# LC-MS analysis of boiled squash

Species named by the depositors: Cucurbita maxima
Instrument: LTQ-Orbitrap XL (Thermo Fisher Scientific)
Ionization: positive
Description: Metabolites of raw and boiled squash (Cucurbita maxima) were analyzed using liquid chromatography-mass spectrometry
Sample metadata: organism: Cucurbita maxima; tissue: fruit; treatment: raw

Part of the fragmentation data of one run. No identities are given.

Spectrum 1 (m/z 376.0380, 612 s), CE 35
s (50-100%): 307.930 | w (0-15%): 309.023

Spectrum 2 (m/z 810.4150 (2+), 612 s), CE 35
s (50-100%): 736.724 | m (15-50%): 679.755,680.568,1164.453 | w (0-15%): 665.849,666.576,722.640,728.102,735.981,788.087,788.907,793.157,994.333,1065.388,1066.426,1165.531,1221.513,1222.480

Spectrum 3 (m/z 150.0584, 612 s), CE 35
s (50-100%): 132.967 | m (15-50%): 104.005

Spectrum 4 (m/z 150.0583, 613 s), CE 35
s (50-100%): 132.988 | m (15-50%): 103.990 | w (0-15%): 134.060

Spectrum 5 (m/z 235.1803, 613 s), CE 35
s (50-100%): 86.042 | w (0-15%): 87.041

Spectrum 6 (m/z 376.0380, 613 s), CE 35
s (50-100%): 307.974 | w (0-15%): 308.940,330.981

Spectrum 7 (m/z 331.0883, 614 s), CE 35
s (50-100%): 169.059 | w (0-15%): 313.130

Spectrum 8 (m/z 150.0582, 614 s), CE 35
s (50-100%): 132.995 | m (15-50%): 104.006 | w (0-15%): 134.104

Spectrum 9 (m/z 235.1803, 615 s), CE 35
s (50-100%): 86.087 | w (0-15%): 87.120

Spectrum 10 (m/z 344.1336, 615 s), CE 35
s (50-100%): 182.066 | w (0-15%): 136.077,165.026,326.104

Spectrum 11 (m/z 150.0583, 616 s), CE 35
s (50-100%): 132.997 | m (15-50%): 104.004 | w (0-15%): 134.096

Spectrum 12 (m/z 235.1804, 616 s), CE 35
s (50-100%): 86.027 | w (0-15%): 87.055
